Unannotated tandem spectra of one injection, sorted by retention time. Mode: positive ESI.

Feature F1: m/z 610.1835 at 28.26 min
| m/z | rel. int. |
|---|---|
| 355.070 | 100 |
| 285.010 | 29 |
| 221.084 | 27 |
| 299.062 | 20 |
| 149.045 | 17 |
| 281.051 | 16 |
| 239.095 | 12 |
| 400.984 | 11 |
| 415.037 | 9 |
| 344.976 | 5 |

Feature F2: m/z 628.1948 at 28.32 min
| m/z | rel. int. |
|---|---|
| 371.063 | 100 |
| 222.980 | 42 |
| 445.075 | 41 |
| 341.255 | 36 |
| 593.088 | 30 |
| 355.028 | 18 |
| 611.120 | 12 |
| 206.967 | 10 |
| 342.333 | 8 |
| 610.403 | 6 |

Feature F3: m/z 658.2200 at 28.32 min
| m/z | rel. int. |
|---|---|
| 373.090 | 100 |
| 371.115 | 55 |
| 447.111 | 48 |
| 372.106 | 37 |
| 595.138 | 33 |
| 357.066 | 30 |
| 223.039 | 25 |
| 355.066 | 19 |
| 225.015 | 16 |
| 445.154 | 14 |

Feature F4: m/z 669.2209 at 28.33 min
| m/z | rel. int. |
|---|---|
| 571.563 | 100 |
| 613.234 | 94 |
| 650.823 | 35 |
| 484.408 | 34 |
| 651.560 | 29 |
| 609.350 | 25 |
| 544.473 | 24 |
| 652.459 | 20 |
| 638.647 | 19 |
| 481.258 | 18 |

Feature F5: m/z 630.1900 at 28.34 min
| m/z | rel. int. |
|---|---|
| 373.102 | 100 |
| 595.135 | 72 |
| 371.022 | 59 |
| 447.207 | 45 |
| 223.037 | 44 |
| 372.153 | 37 |
| 612.727 | 33 |
| 225.058 | 21 |
| 613.512 | 15 |
| 446.226 | 15 |

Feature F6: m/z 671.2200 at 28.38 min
| m/z | rel. int. |
|---|---|
| 653.402 | 100 |
| 573.572 | 83 |
| 613.615 | 25 |
| 625.443 | 21 |
| 635.486 | 19 |
| 548.468 | 19 |
| 551.714 | 18 |
| 489.991 | 18 |
| 556.453 | 18 |
| 607.229 | 17 |

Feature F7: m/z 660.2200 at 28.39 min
| m/z | rel. int. |
|---|---|
| 373.065 | 100 |
| 375.078 | 70 |
| 374.058 | 52 |
| 597.143 | 45 |
| 449.086 | 43 |
| 357.057 | 29 |
| 447.096 | 27 |
| 372.158 | 22 |
| 224.996 | 22 |
| 359.065 | 21 |

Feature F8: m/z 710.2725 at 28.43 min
| m/z | rel. int. |
|---|---|
| 692.167 | 100 |
| 445.173 | 69 |
| 647.435 | 66 |
| 665.650 | 60 |
| 525.520 | 57 |
| 371.138 | 47 |
| 623.405 | 32 |
| 693.015 | 32 |
| 593.230 | 27 |
| 634.574 | 27 |

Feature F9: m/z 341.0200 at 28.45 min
| m/z | rel. int. |
|---|---|
| 285.258 | 100 |
| 267.219 | 70 |
| 324.943 | 51 |
| 323.260 | 44 |
| 97.127 | 33 |
| 123.103 | 31 |
| 109.126 | 24 |
| 326.013 | 24 |
| 281.292 | 24 |
| 95.132 | 20 |

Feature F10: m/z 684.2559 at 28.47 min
| m/z | rel. int. |
|---|---|
| 359.029 | 100 |
| 341.018 | 68 |
| 355.070 | 62 |
| 221.085 | 44 |
| 429.089 | 39 |
| 225.043 | 30 |
| 149.045 | 30 |
| 285.010 | 24 |
| 239.095 | 16 |
| 400.984 | 14 |

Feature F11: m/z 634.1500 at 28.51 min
| m/z | rel. int. |
|---|---|
| 634.147 | 100 |
| 617.387 | 2 |
| 616.649 | 1 |

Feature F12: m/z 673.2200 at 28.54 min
| m/z | rel. int. |
|---|---|
| 655.527 | 100 |
| 595.974 | 42 |
| 654.556 | 31 |
| 637.604 | 28 |
| 599.409 | 28 |
| 508.170 | 27 |
| 451.069 | 25 |
| 656.478 | 25 |
| 657.188 | 24 |
| 630.207 | 21 |

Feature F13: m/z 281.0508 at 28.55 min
| m/z | rel. int. |
|---|---|
| 263.126 | 100 |
| 221.089 | 35 |
| 239.090 | 32 |
| 245.242 | 26 |
| 223.058 | 23 |
| 264.140 | 9 |
| 123.150 | 7 |
| 235.170 | 7 |
| 179.209 | 6 |
| 189.200 | 6 |

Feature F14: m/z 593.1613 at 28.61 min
| m/z | rel. int. |
|---|---|
| 354.980 | 100 |
| 575.444 | 64 |
| 533.365 | 23 |
| 548.001 | 21 |
| 574.756 | 16 |
| 399.161 | 15 |
| 535.376 | 15 |
| 585.045 | 14 |
| 576.366 | 12 |
| 495.455 | 12 |

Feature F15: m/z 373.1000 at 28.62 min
| m/z | rel. int. |
|---|---|
| 287.007 | 100 |
| 357.068 | 73 |
| 285.010 | 24 |
| 286.010 | 17 |
| 268.997 | 16 |
| 283.264 | 13 |
| 197.041 | 7 |
| 301.058 | 6 |
| 283.050 | 5 |
| 266.996 | 5 |

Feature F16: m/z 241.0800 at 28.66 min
| m/z | rel. int. |
|---|---|
| 223.127 | 100 |
| 205.157 | 18 |
| 223.852 | 11 |
| 113.083 | 8 |
| 181.114 | 8 |
| 167.086 | 5 |
| 187.172 | 5 |
| 198.983 | 4 |
| 209.193 | 4 |
| 213.252 | 4 |

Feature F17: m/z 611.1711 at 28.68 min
| m/z | rel. int. |
|---|---|
| 357.067 | 100 |
| 355.070 | 66 |
| 356.070 | 37 |
| 221.084 | 33 |
| 285.009 | 24 |
| 287.007 | 24 |
| 149.045 | 23 |
| 299.062 | 16 |
| 281.050 | 16 |
| 239.094 | 14 |

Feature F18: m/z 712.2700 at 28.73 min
| m/z | rel. int. |
|---|---|
| 694.377 | 100 |
| 667.594 | 65 |
| 652.415 | 44 |
| 649.658 | 42 |
| 654.352 | 41 |
| 669.464 | 33 |
| 695.415 | 29 |
| 583.357 | 28 |
| 627.068 | 26 |
| 207.118 | 26 |

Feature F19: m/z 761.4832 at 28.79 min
| m/z | rel. int. |
|---|---|
| 219.122 | 100 |
| 744.440 | 28 |
| 183.973 | 19 |
| 688.369 | 13 |
| 576.513 | 13 |
| 743.793 | 12 |
| 632.538 | 8 |
| 203.124 | 8 |
| 506.151 | 6 |
| 219.860 | 5 |

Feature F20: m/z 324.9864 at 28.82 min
| m/z | rel. int. |
|---|---|
| 307.226 | 100 |
| 324.988 | 54 |
| 289.322 | 29 |
| 279.281 | 18 |
| 306.226 | 16 |
| 280.163 | 15 |
| 209.140 | 12 |
| 281.109 | 11 |
| 267.124 | 11 |
| 308.311 | 7 |

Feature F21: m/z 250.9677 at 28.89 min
| m/z | rel. int. |
|---|---|
| 250.968 | 100 |
| 98.984 | 2 |
| 123.081 | 2 |
| 240.947 | 2 |
| 153.070 | 1 |
| 233.190 | 1 |
| 225.045 | 1 |
| 95.049 | 1 |
| 135.117 | 1 |
| 204.139 | 1 |

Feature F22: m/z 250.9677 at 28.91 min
| m/z | rel. int. |
|---|---|
| 233.157 | 100 |
| 174.929 | 32 |
| 215.171 | 20 |
| 117.019 | 19 |
| 209.008 | 16 |
| 193.145 | 15 |
| 205.205 | 11 |
| 191.142 | 11 |
| 123.112 | 8 |
| 207.047 | 7 |

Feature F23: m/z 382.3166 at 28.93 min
| m/z | rel. int. |
|---|---|
| 103.042 | 100 |
| 175.038 | 59 |
| 364.275 | 21 |
| 337.223 | 20 |
| 365.332 | 10 |
| 323.053 | 5 |
| 322.212 | 4 |

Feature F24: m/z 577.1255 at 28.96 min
| m/z | rel. int. |
|---|---|
| 559.422 | 100 |
| 221.024 | 41 |
| 415.057 | 33 |
| 558.448 | 32 |
| 355.171 | 30 |
| 514.116 | 29 |
| 519.280 | 25 |
| 560.542 | 24 |
| 265.235 | 20 |
| 541.255 | 17 |

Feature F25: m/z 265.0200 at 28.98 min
| m/z | rel. int. |
|---|---|
| 247.211 | 100 |
| 205.071 | 15 |
| 177.171 | 14 |
| 207.104 | 13 |
| 229.167 | 13 |
| 149.048 | 11 |
| 246.203 | 9 |
| 127.117 | 9 |
| 135.061 | 7 |
| 223.103 | 6 |

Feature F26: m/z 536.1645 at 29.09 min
| m/z | rel. int. |
|---|---|
| 299.062 | 100 |
| 281.051 | 78 |
| 149.045 | 71 |
| 344.976 | 36 |
| 415.036 | 17 |
| 167.055 | 15 |
| 221.084 | 14 |
| 359.028 | 13 |
| 326.966 | 10 |
| 223.063 | 10 |

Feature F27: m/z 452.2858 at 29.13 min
| m/z | rel. int. |
|---|---|
| 407.250 | 100 |
| 434.314 | 24 |
| 435.279 | 17 |
| 389.319 | 14 |
| 392.213 | 10 |
| 151.063 | 9 |
| 258.226 | 7 |
| 408.192 | 6 |
| 395.109 | 5 |
| 406.338 | 5 |

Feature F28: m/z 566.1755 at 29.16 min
| m/z | rel. int. |
|---|---|
| 521.035 | 100 |
| 281.049 | 23 |
| 297.067 | 20 |
| 298.978 | 20 |
| 503.301 | 20 |
| 548.410 | 16 |
| 461.120 | 15 |
| 223.013 | 11 |
| 549.532 | 6 |

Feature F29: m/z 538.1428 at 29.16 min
| m/z | rel. int. |
|---|---|
| 301.059 | 100 |
| 149.045 | 83 |
| 417.035 | 78 |
| 299.061 | 77 |
| 283.048 | 74 |
| 281.051 | 67 |
| 300.062 | 35 |
| 346.974 | 31 |
| 282.051 | 27 |
| 151.042 | 25 |

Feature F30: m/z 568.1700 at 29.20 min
| m/z | rel. int. |
|---|---|
| 523.136 | 100 |
| 505.354 | 44 |
| 551.400 | 27 |
| 299.030 | 25 |
| 550.335 | 24 |
| 522.162 | 21 |
| 463.130 | 19 |
| 283.026 | 13 |
| 225.082 | 10 |
| 549.543 | 9 |

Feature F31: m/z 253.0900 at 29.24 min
| m/z | rel. int. |
|---|---|
| 235.112 | 100 |
| 210.957 | 81 |
| 195.005 | 53 |
| 217.159 | 24 |
| 193.052 | 20 |
| 168.956 | 9 |
| 236.241 | 8 |
| 207.171 | 7 |
| 197.199 | 7 |
| 122.994 | 5 |

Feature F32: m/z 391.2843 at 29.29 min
| m/z | rel. int. |
|---|---|
| 148.952 | 100 |
| 279.093 | 89 |
| 113.051 | 42 |
| 261.114 | 36 |
| 233.044 | 23 |
| 166.975 | 21 |
| 71.096 | 15 |
| 289.044 | 11 |
| 141.051 | 10 |
| 85.108 | 8 |

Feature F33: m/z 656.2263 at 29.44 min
| m/z | rel. int. |
|---|---|
| 371.080 | 100 |
| 445.083 | 38 |
| 355.056 | 34 |
| 593.106 | 28 |
| 222.986 | 25 |
| 206.958 | 8 |
| 297.179 | 4 |

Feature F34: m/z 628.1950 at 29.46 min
| m/z | rel. int. |
|---|---|
| 341.341 | 100 |
| 371.108 | 32 |
| 342.307 | 27 |
| 445.100 | 15 |
| 565.474 | 11 |
| 611.502 | 10 |
| 223.089 | 10 |
| 593.286 | 9 |
| 610.648 | 8 |
| 570.477 | 6 |

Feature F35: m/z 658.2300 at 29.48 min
| m/z | rel. int. |
|---|---|
| 373.019 | 100 |
| 447.073 | 52 |
| 371.019 | 52 |
| 595.165 | 52 |
| 372.062 | 41 |
| 357.055 | 35 |
| 223.068 | 27 |
| 224.993 | 20 |
| 355.062 | 20 |
| 356.035 | 16 |

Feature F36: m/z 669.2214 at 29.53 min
| m/z | rel. int. |
|---|---|
| 651.540 | 100 |
| 571.534 | 87 |
| 613.203 | 69 |
| 484.283 | 52 |
| 609.332 | 47 |
| 606.530 | 46 |
| 611.451 | 42 |
| 650.515 | 40 |
| 652.374 | 27 |
| 549.764 | 23 |

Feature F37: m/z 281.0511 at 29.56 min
| m/z | rel. int. |
|---|---|
| 263.215 | 100 |
| 221.146 | 15 |
| 245.249 | 14 |
| 223.072 | 12 |
| 235.156 | 11 |
| 193.074 | 9 |
| 207.077 | 9 |
| 238.964 | 8 |
| 253.183 | 8 |
| 105.043 | 6 |

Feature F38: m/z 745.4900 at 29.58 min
| m/z | rel. int. |
|---|---|
| 219.041 | 100 |
| 728.399 | 47 |
| 727.442 | 19 |
| 672.409 | 9 |
| 203.122 | 7 |
| 709.688 | 4 |
| 647.444 | 4 |

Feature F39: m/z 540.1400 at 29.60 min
| m/z | rel. int. |
|---|---|
| 523.204 | 100 |
| 477.377 | 59 |
| 495.478 | 47 |
| 522.468 | 37 |
| 507.134 | 27 |
| 494.684 | 22 |
| 459.487 | 17 |
| 521.718 | 16 |
| 283.086 | 15 |
| 482.238 | 14 |

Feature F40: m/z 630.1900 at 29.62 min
| m/z | rel. int. |
|---|---|
| 611.744 | 100 |
| 595.225 | 90 |
| 613.513 | 89 |
| 612.507 | 85 |
| 372.081 | 52 |
| 567.422 | 50 |
| 573.442 | 42 |
| 584.862 | 37 |
| 345.404 | 34 |
| 531.332 | 30 |

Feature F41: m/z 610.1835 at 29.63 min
| m/z | rel. int. |
|---|---|
| 285.010 | 100 |
| 355.070 | 90 |
| 221.084 | 58 |
| 149.045 | 45 |
| 299.062 | 43 |
| 281.051 | 34 |
| 239.094 | 28 |
| 400.985 | 27 |
| 266.999 | 16 |
| 344.976 | 15 |

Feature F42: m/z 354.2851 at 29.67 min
| m/z | rel. int. |
|---|---|
| 103.071 | 100 |
| 175.086 | 69 |
| 337.212 | 32 |
| 336.215 | 11 |
| 267.132 | 10 |
| 309.260 | 5 |

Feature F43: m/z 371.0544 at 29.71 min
| m/z | rel. int. |
|---|---|
| 328.949 | 100 |
| 355.023 | 82 |
| 259.089 | 44 |
| 353.027 | 26 |
| 194.938 | 24 |
| 311.078 | 18 |
| 146.956 | 13 |
| 129.035 | 12 |
| 294.992 | 12 |
| 241.012 | 11 |

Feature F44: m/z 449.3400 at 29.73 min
| m/z | rel. int. |
|---|---|
| 431.282 | 100 |
| 433.110 | 36 |
| 404.319 | 27 |
| 432.274 | 21 |
| 391.317 | 20 |
| 361.339 | 17 |
| 392.876 | 16 |
| 141.107 | 11 |
| 345.210 | 11 |
| 193.099 | 10 |

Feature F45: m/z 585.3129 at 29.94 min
| m/z | rel. int. |
|---|---|
| 195.054 | 100 |
| 567.500 | 71 |
| 522.438 | 23 |
| 527.377 | 21 |
| 540.556 | 20 |
| 525.314 | 15 |
| 568.370 | 15 |
| 511.511 | 12 |
| 504.452 | 11 |
| 372.262 | 10 |

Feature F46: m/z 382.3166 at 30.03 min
| m/z | rel. int. |
|---|---|
| 103.076 | 100 |
| 323.225 | 34 |
| 341.237 | 19 |
| 382.318 | 13 |
| 100.113 | 5 |
| 283.918 | 4 |
| 119.071 | 4 |
| 336.257 | 4 |

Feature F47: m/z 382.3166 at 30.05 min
| m/z | rel. int. |
|---|---|
| 103.057 | 100 |
| 175.050 | 41 |
| 323.325 | 30 |
| 364.341 | 27 |
| 337.169 | 21 |
| 341.267 | 13 |
| 365.359 | 11 |
| 338.402 | 6 |
| 322.228 | 5 |

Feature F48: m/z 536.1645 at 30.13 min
| m/z | rel. int. |
|---|---|
| 299.062 | 100 |
| 281.051 | 83 |
| 149.045 | 58 |
| 415.037 | 46 |
| 344.977 | 23 |
| 359.029 | 15 |
| 221.084 | 13 |
| 167.055 | 12 |
| 341.018 | 11 |
| 223.064 | 11 |

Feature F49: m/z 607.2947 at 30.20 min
| m/z | rel. int. |
|---|---|
| 413.266 | 100 |
| 216.953 | 16 |
| 323.157 | 12 |

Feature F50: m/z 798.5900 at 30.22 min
| m/z | rel. int. |
|---|---|
| 184.073 | 100 |
| 207.998 | 21 |
| 639.496 | 14 |
| 184.888 | 14 |
| 313.278 | 12 |
| 486.324 | 9 |
| 183.907 | 8 |
| 432.477 | 7 |
| 762.165 | 7 |
| 483.463 | 7 |

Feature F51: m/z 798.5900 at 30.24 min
| m/z | rel. int. |
|---|---|
| 780.542 | 100 |
| 613.585 | 66 |
| 657.627 | 58 |
| 740.666 | 20 |
| 327.326 | 18 |
| 781.600 | 16 |
| 735.512 | 16 |
| 753.588 | 12 |
| 739.718 | 11 |
| 763.692 | 10 |

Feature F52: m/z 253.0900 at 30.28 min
| m/z | rel. int. |
|---|---|
| 235.094 | 100 |
| 211.066 | 73 |
| 194.996 | 50 |
| 217.147 | 26 |
| 192.975 | 16 |
| 197.095 | 15 |
| 207.124 | 13 |
| 123.098 | 9 |
| 168.892 | 8 |
| 111.101 | 8 |

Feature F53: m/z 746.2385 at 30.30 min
| m/z | rel. int. |
|---|---|
| 237.013 | 100 |
| 356.113 | 91 |
| 372.077 | 80 |
| 371.134 | 77 |
| 355.167 | 70 |
| 729.570 | 66 |
| 684.266 | 57 |
| 238.059 | 48 |
| 184.084 | 37 |
| 649.531 | 30 |

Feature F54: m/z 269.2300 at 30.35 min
| m/z | rel. int. |
|---|---|
| 251.226 | 100 |
| 213.139 | 39 |
| 233.219 | 22 |
| 175.201 | 21 |
| 189.215 | 17 |
| 187.224 | 15 |
| 227.163 | 14 |
| 199.173 | 14 |
| 173.102 | 11 |
| 95.127 | 10 |

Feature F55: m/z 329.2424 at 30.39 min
| m/z | rel. int. |
|---|---|
| 252.963 | 100 |
| 250.931 | 43 |
| 311.186 | 35 |
| 284.133 | 17 |
| 268.253 | 15 |
| 255.136 | 11 |
| 174.976 | 9 |
| 269.104 | 8 |
| 254.012 | 7 |
| 312.083 | 6 |

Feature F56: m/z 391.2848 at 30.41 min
| m/z | rel. int. |
|---|---|
| 279.064 | 100 |
| 148.964 | 95 |
| 113.075 | 33 |
| 261.069 | 22 |
| 166.940 | 18 |
| 71.098 | 12 |

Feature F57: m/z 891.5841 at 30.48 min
| m/z | rel. int. |
|---|---|
| 706.612 | 100 |
| 804.481 | 77 |
| 873.513 | 65 |
| 607.299 | 61 |
| 833.385 | 51 |
| 845.758 | 51 |
| 552.372 | 49 |
| 874.488 | 47 |
| 831.608 | 40 |
| 585.291 | 33 |

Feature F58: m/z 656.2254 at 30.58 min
| m/z | rel. int. |
|---|---|
| 371.092 | 100 |
| 593.080 | 44 |
| 445.110 | 35 |
| 355.080 | 34 |
| 223.021 | 23 |
| 206.981 | 8 |
| 431.056 | 7 |
| 638.552 | 6 |
| 429.096 | 5 |

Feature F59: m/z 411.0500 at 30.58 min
| m/z | rel. int. |
|---|---|
| 217.018 | 100 |
| 329.243 | 25 |

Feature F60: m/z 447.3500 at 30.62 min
| m/z | rel. int. |
|---|---|
| 289.092 | 100 |
| 141.088 | 72 |
| 431.086 | 69 |
| 402.239 | 35 |
| 307.074 | 29 |
| 429.267 | 26 |
| 430.260 | 17 |
| 388.281 | 14 |
| 99.137 | 12 |
| 387.262 | 11 |

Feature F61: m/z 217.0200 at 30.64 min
| m/z | rel. int. |
|---|---|
| 199.143 | 100 |
| 157.064 | 75 |
| 175.950 | 74 |
| 173.068 | 74 |
| 155.141 | 44 |
| 157.939 | 29 |
| 129.041 | 18 |
| 161.186 | 14 |
| 175.085 | 11 |
| 121.083 | 8 |

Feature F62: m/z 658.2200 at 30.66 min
| m/z | rel. int. |
|---|---|
| 595.136 | 100 |
| 373.011 | 65 |
| 371.116 | 45 |
| 447.106 | 37 |
| 372.086 | 24 |
| 223.046 | 23 |
| 641.501 | 22 |
| 357.048 | 22 |
| 640.490 | 18 |
| 355.111 | 15 |

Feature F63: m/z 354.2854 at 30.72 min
| m/z | rel. int. |
|---|---|
| 103.056 | 100 |
| 175.047 | 75 |
| 337.216 | 32 |
| 336.270 | 11 |
| 266.971 | 9 |

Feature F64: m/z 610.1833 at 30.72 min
| m/z | rel. int. |
|---|---|
| 355.070 | 100 |
| 285.010 | 28 |
| 221.084 | 27 |
| 299.062 | 18 |
| 149.045 | 16 |
| 281.051 | 15 |
| 400.985 | 13 |
| 239.095 | 13 |
| 415.037 | 8 |
| 418.996 | 6 |

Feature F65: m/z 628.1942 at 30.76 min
| m/z | rel. int. |
|---|---|
| 341.304 | 100 |
| 342.338 | 38 |
| 583.247 | 25 |
| 610.554 | 22 |
| 611.476 | 15 |
| 565.374 | 14 |
| 609.738 | 12 |
| 547.423 | 10 |
| 568.570 | 10 |
| 371.190 | 10 |

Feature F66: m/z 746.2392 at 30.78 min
| m/z | rel. int. |
|---|---|
| 728.508 | 100 |
| 729.621 | 76 |
| 354.982 | 70 |
| 236.929 | 70 |
| 183.947 | 62 |
| 647.453 | 59 |
| 605.632 | 55 |
| 371.070 | 53 |
| 683.101 | 49 |
| 603.517 | 34 |

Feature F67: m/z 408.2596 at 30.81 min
| m/z | rel. int. |
|---|---|
| 363.247 | 100 |
| 390.264 | 69 |
| 345.174 | 48 |
| 278.212 | 19 |
| 348.174 | 16 |
| 97.100 | 16 |
| 295.233 | 15 |
| 296.052 | 13 |
| 391.391 | 11 |
| 363.935 | 11 |

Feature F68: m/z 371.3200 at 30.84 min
| m/z | rel. int. |
|---|---|
| 259.103 | 100 |
| 241.081 | 31 |
| 128.989 | 29 |
| 147.006 | 26 |
| 328.982 | 19 |
| 355.075 | 6 |
| 259.719 | 5 |
| 111.003 | 5 |
| 194.955 | 5 |
| 353.092 | 4 |

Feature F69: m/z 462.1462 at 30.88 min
| m/z | rel. int. |
|---|---|
| 445.135 | 100 |
| 444.239 | 19 |
| 399.287 | 9 |
| 417.209 | 8 |

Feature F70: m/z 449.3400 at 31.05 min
| m/z | rel. int. |
|---|---|
| 431.285 | 100 |
| 404.265 | 46 |
| 389.107 | 41 |
| 433.213 | 40 |
| 432.410 | 27 |
| 391.263 | 26 |
| 393.055 | 24 |
| 403.487 | 14 |
| 361.281 | 14 |
| 386.217 | 13 |

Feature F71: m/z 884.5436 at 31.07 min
| m/z | rel. int. |
|---|---|
| 797.509 | 100 |
| 699.603 | 29 |
| 866.386 | 18 |
| 798.686 | 13 |
| 305.722 | 8 |
| 803.669 | 5 |
| 821.488 | 5 |
| 698.991 | 5 |
| 823.323 | 4 |

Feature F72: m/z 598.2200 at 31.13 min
| m/z | rel. int. |
|---|---|
| 521.123 | 100 |
| 373.066 | 29 |
| 372.063 | 12 |
| 371.085 | 10 |
| 520.214 | 10 |
| 505.120 | 5 |

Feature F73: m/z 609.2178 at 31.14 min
| m/z | rel. int. |
|---|---|
| 591.441 | 100 |
| 551.337 | 57 |
| 355.241 | 54 |
| 592.375 | 44 |
| 590.486 | 36 |
| 563.651 | 26 |
| 469.086 | 21 |
| 553.543 | 20 |
| 549.481 | 20 |
| 546.475 | 18 |

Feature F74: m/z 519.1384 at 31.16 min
| m/z | rel. int. |
|---|---|
| 299.062 | 100 |
| 281.051 | 83 |
| 149.045 | 67 |
| 344.976 | 34 |
| 415.038 | 20 |
| 221.084 | 15 |
| 359.030 | 14 |
| 167.055 | 12 |
| 341.019 | 10 |
| 326.966 | 9 |

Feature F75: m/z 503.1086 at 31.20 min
| m/z | rel. int. |
|---|---|
| 149.045 | 100 |
| 299.062 | 73 |
| 281.051 | 62 |
| 344.976 | 44 |
| 415.037 | 39 |
| 221.084 | 20 |
| 359.029 | 19 |
| 167.055 | 19 |
| 326.966 | 13 |
| 341.018 | 13 |

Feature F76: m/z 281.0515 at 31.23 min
| m/z | rel. int. |
|---|---|
| 263.138 | 100 |
| 221.073 | 74 |
| 245.164 | 20 |
| 235.114 | 16 |
| 207.023 | 9 |
| 237.122 | 8 |
| 183.169 | 7 |
| 222.968 | 7 |
| 239.232 | 7 |
| 155.032 | 7 |

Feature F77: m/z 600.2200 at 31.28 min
| m/z | rel. int. |
|---|---|
| 523.140 | 100 |
| 375.063 | 19 |
| 373.101 | 17 |
| 522.235 | 12 |
| 374.095 | 9 |
| 507.189 | 5 |

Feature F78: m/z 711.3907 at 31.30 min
| m/z | rel. int. |
|---|---|
| 653.366 | 100 |
| 693.403 | 17 |
| 651.294 | 7 |
| 587.293 | 7 |
| 563.383 | 6 |
| 694.252 | 5 |
| 666.494 | 4 |
| 589.589 | 4 |

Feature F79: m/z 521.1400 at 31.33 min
| m/z | rel. int. |
|---|---|
| 505.096 | 100 |
| 283.043 | 29 |
| 281.070 | 24 |
| 282.077 | 11 |
| 503.453 | 4 |

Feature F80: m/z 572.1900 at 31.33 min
| m/z | rel. int. |
|---|---|
| 523.125 | 100 |
| 375.188 | 23 |
| 373.173 | 14 |
| 554.133 | 14 |
| 374.127 | 10 |
| 509.434 | 7 |
| 527.403 | 6 |

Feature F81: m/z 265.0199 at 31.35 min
| m/z | rel. int. |
|---|---|
| 247.156 | 100 |
| 205.090 | 11 |
| 229.078 | 10 |
| 201.145 | 9 |
| 248.130 | 8 |
| 219.206 | 7 |
| 149.045 | 7 |
| 135.044 | 7 |
| 223.115 | 6 |
| 246.192 | 6 |

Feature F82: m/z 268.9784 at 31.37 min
| m/z | rel. int. |
|---|---|
| 251.162 | 100 |
| 233.157 | 15 |
| 213.152 | 12 |
| 173.131 | 5 |
| 227.173 | 5 |
| 159.100 | 5 |
| 187.036 | 4 |
| 157.111 | 4 |
| 199.129 | 4 |

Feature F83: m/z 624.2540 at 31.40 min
| m/z | rel. int. |
|---|---|
| 606.411 | 100 |
| 607.223 | 79 |
| 369.122 | 55 |
| 295.082 | 48 |
| 561.288 | 45 |
| 439.340 | 42 |
| 221.043 | 37 |
| 579.458 | 27 |
| 519.197 | 21 |
| 566.307 | 18 |

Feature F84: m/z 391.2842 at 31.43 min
| m/z | rel. int. |
|---|---|
| 279.110 | 100 |
| 148.926 | 96 |
| 113.047 | 34 |
| 166.936 | 24 |
| 261.104 | 20 |
| 71.102 | 13 |
| 373.381 | 4 |

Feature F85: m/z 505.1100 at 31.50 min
| m/z | rel. int. |
|---|---|
| 149.045 | 100 |
| 301.059 | 38 |
| 346.974 | 37 |
| 299.062 | 30 |
| 281.051 | 28 |
| 151.041 | 28 |
| 283.048 | 28 |
| 167.055 | 17 |
| 300.061 | 15 |
| 344.975 | 15 |

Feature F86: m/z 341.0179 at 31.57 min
| m/z | rel. int. |
|---|---|
| 323.266 | 100 |
| 325.024 | 96 |
| 281.082 | 53 |
| 299.204 | 45 |
| 326.009 | 39 |
| 267.252 | 33 |
| 285.290 | 33 |
| 322.364 | 25 |
| 295.129 | 20 |
| 283.101 | 15 |

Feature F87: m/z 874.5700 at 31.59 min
| m/z | rel. int. |
|---|---|
| 689.646 | 100 |
| 856.521 | 28 |
| 787.570 | 23 |
| 857.617 | 16 |
| 756.583 | 14 |
| 575.620 | 12 |
| 842.630 | 11 |
| 824.748 | 11 |
| 788.492 | 9 |
| 800.479 | 9 |

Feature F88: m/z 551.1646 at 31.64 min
| m/z | rel. int. |
|---|---|
| 534.167 | 100 |
| 533.524 | 67 |
| 333.103 | 56 |
| 332.240 | 51 |
| 220.999 | 31 |
| 370.152 | 24 |
| 444.130 | 23 |
| 369.154 | 20 |
| 222.036 | 17 |
| 532.530 | 16 |

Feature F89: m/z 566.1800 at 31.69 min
| m/z | rel. int. |
|---|---|
| 521.067 | 100 |
| 548.437 | 68 |
| 298.883 | 13 |
| 297.100 | 11 |
| 503.276 | 11 |
| 372.005 | 10 |
| 184.086 | 9 |
| 281.067 | 8 |
| 547.526 | 8 |
| 508.111 | 6 |

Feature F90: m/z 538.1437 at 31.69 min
| m/z | rel. int. |
|---|---|
| 301.059 | 100 |
| 299.062 | 99 |
| 149.045 | 87 |
| 417.035 | 74 |
| 283.049 | 72 |
| 104.107 | 71 |
| 281.052 | 63 |
| 300.063 | 38 |
| 346.976 | 34 |
| 282.051 | 23 |

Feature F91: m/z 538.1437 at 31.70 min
| m/z | rel. int. |
|---|---|
| 521.078 | 100 |
| 505.058 | 29 |
| 283.023 | 10 |
| 281.065 | 6 |
| 493.411 | 5 |
| 281.993 | 4 |

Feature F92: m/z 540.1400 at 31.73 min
| m/z | rel. int. |
|---|---|
| 523.202 | 100 |
| 522.536 | 47 |
| 495.404 | 33 |
| 477.401 | 26 |
| 507.146 | 24 |
| 479.354 | 12 |
| 283.120 | 11 |
| 459.408 | 8 |
| 521.542 | 8 |
| 301.038 | 7 |

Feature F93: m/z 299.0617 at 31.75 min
| m/z | rel. int. |
|---|---|
| 281.173 | 100 |
| 283.081 | 59 |
| 217.096 | 39 |
| 239.186 | 30 |
| 199.063 | 26 |
| 282.218 | 21 |
| 237.928 | 16 |
| 254.299 | 15 |
| 257.173 | 12 |
| 257.885 | 12 |

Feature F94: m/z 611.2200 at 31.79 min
| m/z | rel. int. |
|---|---|
| 356.070 | 100 |
| 355.070 | 56 |
| 285.009 | 31 |
| 221.084 | 28 |
| 286.008 | 17 |
| 149.045 | 16 |
| 281.052 | 14 |
| 299.062 | 14 |
| 222.085 | 12 |
| 300.062 | 11 |

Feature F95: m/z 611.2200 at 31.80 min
| m/z | rel. int. |
|---|---|
| 356.035 | 100 |
| 355.047 | 68 |
| 506.144 | 9 |
| 372.058 | 8 |
| 593.514 | 7 |
| 578.185 | 7 |
| 282.076 | 6 |
| 221.072 | 5 |
| 446.152 | 4 |
| 371.116 | 4 |

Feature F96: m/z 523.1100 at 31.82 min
| m/z | rel. int. |
|---|---|
| 505.246 | 100 |
| 283.005 | 72 |
| 507.091 | 44 |
| 298.995 | 43 |
| 223.037 | 38 |
| 281.045 | 38 |
| 504.433 | 27 |
| 301.046 | 25 |
| 225.094 | 25 |
| 477.409 | 24 |

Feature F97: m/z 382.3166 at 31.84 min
| m/z | rel. int. |
|---|---|
| 103.075 | 100 |
| 382.316 | 12 |

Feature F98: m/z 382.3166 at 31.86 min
| m/z | rel. int. |
|---|---|
| 103.050 | 100 |
| 175.056 | 51 |
| 337.247 | 21 |
| 364.297 | 19 |
| 365.243 | 10 |
| 322.310 | 5 |
| 323.243 | 5 |
| 347.251 | 4 |

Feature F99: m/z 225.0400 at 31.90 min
| m/z | rel. int. |
|---|---|
| 209.025 | 100 |
| 207.102 | 52 |
| 183.045 | 19 |
| 179.198 | 8 |
| 189.241 | 7 |
| 207.816 | 6 |

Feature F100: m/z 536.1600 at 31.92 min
| m/z | rel. int. |
|---|---|
| 299.062 | 100 |
| 281.051 | 80 |
| 415.037 | 61 |
| 149.045 | 46 |
| 359.029 | 16 |
| 344.976 | 13 |
| 341.018 | 12 |
| 221.084 | 11 |
| 223.064 | 10 |
| 503.108 | 10 |

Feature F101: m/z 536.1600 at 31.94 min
| m/z | rel. int. |
|---|---|
| 519.083 | 100 |
| 503.089 | 34 |
| 280.970 | 23 |

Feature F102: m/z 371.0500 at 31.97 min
| m/z | rel. int. |
|---|---|
| 195.036 | 100 |
| 116.968 | 15 |
| 329.007 | 10 |
| 310.997 | 10 |
| 268.950 | 7 |
| 371.055 | 6 |

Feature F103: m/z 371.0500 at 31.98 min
| m/z | rel. int. |
|---|---|
| 328.981 | 100 |
| 355.061 | 84 |
| 259.152 | 69 |
| 353.088 | 25 |
| 241.160 | 20 |
| 146.985 | 19 |
| 128.991 | 18 |
| 195.006 | 17 |
| 294.967 | 14 |
| 311.107 | 8 |

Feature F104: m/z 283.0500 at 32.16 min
| m/z | rel. int. |
|---|---|
| 283.049 | 100 |
| 267.017 | 5 |
| 266.020 | 5 |
| 227.047 | 2 |
| 191.024 | 1 |
| 268.995 | 1 |
| 267.999 | 1 |

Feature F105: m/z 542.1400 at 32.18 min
| m/z | rel. int. |
|---|---|
| 525.291 | 100 |
| 524.495 | 63 |
| 507.482 | 57 |
| 497.388 | 39 |
| 523.651 | 30 |
| 479.485 | 29 |
| 495.445 | 19 |
| 461.446 | 16 |
| 341.329 | 14 |
| 481.818 | 13 |

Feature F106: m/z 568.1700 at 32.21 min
| m/z | rel. int. |
|---|---|
| 523.072 | 100 |
| 519.121 | 65 |
| 550.315 | 24 |
| 298.116 | 13 |
| 510.414 | 12 |
| 505.447 | 10 |
| 371.209 | 7 |
| 487.291 | 7 |
| 504.768 | 7 |
| 336.047 | 6 |

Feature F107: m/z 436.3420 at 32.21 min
| m/z | rel. int. |
|---|---|
| 149.023 | 100 |
| 100.112 | 79 |
| 98.984 | 47 |
| 360.061 | 9 |
| 97.939 | 8 |
| 165.187 | 8 |
| 170.846 | 7 |
| 269.292 | 7 |
| 413.892 | 7 |
| 321.702 | 7 |

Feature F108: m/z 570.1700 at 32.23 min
| m/z | rel. int. |
|---|---|
| 524.965 | 100 |
| 552.438 | 92 |
| 507.313 | 81 |
| 553.410 | 66 |
| 521.261 | 52 |
| 465.332 | 39 |
| 525.663 | 37 |
| 385.449 | 24 |
| 483.326 | 21 |
| 373.174 | 21 |

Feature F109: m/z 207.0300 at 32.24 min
| m/z | rel. int. |
|---|---|
| 125.071 | 100 |
| 207.032 | 84 |
| 164.930 | 14 |

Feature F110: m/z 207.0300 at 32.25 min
| m/z | rel. int. |
|---|---|
| 189.094 | 100 |
| 165.091 | 28 |
| 204.092 | 28 |
| 193.033 | 24 |
| 121.061 | 13 |
| 147.051 | 12 |
| 166.034 | 12 |
| 179.186 | 11 |
| 133.017 | 7 |
| 161.185 | 6 |

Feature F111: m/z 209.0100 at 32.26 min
| m/z | rel. int. |
|---|---|
| 191.143 | 100 |
| 191.179 | 93 |
| 123.081 | 82 |
| 163.112 | 75 |
| 191.110 | 74 |
| 135.117 | 73 |
| 121.101 | 71 |
| 149.133 | 62 |
| 192.981 | 61 |
| 107.086 | 60 |

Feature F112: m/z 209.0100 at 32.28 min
| m/z | rel. int. |
|---|---|
| 193.030 | 100 |
| 191.184 | 98 |
| 167.018 | 23 |
| 163.069 | 22 |
| 149.035 | 14 |
| 133.164 | 13 |
| 153.026 | 13 |
| 135.109 | 11 |
| 137.137 | 8 |
| 181.093 | 7 |

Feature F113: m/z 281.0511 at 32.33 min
| m/z | rel. int. |
|---|---|
| 263.181 | 100 |
| 245.258 | 18 |
| 223.114 | 16 |
| 264.275 | 11 |
| 235.252 | 11 |
| 206.873 | 10 |
| 265.104 | 10 |
| 236.270 | 9 |
| 141.134 | 8 |
| 239.260 | 8 |

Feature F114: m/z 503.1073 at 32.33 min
| m/z | rel. int. |
|---|---|
| 149.045 | 100 |
| 299.062 | 99 |
| 281.051 | 70 |
| 344.976 | 47 |
| 415.037 | 39 |
| 221.084 | 22 |
| 359.029 | 21 |
| 167.055 | 19 |
| 341.018 | 15 |
| 326.966 | 12 |

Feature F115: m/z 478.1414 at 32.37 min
| m/z | rel. int. |
|---|---|
| 237.048 | 100 |
| 461.169 | 69 |
| 460.488 | 42 |
| 433.305 | 40 |
| 371.174 | 21 |
| 459.708 | 16 |
| 429.157 | 14 |
| 415.314 | 10 |
| 418.165 | 8 |
| 127.126 | 7 |

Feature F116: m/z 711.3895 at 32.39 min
| m/z | rel. int. |
|---|---|
| 653.404 | 100 |
| 693.522 | 59 |
| 666.380 | 34 |
| 648.654 | 25 |
| 613.523 | 22 |
| 571.115 | 18 |
| 694.433 | 16 |
| 635.380 | 16 |
| 651.520 | 15 |
| 473.402 | 14 |

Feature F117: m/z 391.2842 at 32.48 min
| m/z | rel. int. |
|---|---|
| 148.962 | 100 |
| 279.127 | 100 |
| 113.057 | 35 |
| 261.111 | 22 |
| 167.004 | 20 |
| 71.088 | 15 |
| 373.323 | 6 |
| 260.209 | 4 |

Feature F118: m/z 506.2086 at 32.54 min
| m/z | rel. int. |
|---|---|
| 461.324 | 100 |
| 490.107 | 80 |
| 371.118 | 76 |
| 488.320 | 43 |
| 155.063 | 31 |
| 282.112 | 28 |
| 283.100 | 28 |
| 487.424 | 26 |
| 443.405 | 21 |
| 284.078 | 20 |

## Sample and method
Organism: Mus musculus
Instrument: LTQ Orbitrap Velos
Sample: method: lipidomics LC-MS/MS positive mode, LTQ Orbitrap Velos; time: 7 days; material: lung
Data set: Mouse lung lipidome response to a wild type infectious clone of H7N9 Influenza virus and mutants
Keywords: omics, lipidomics, H7N9
Accession: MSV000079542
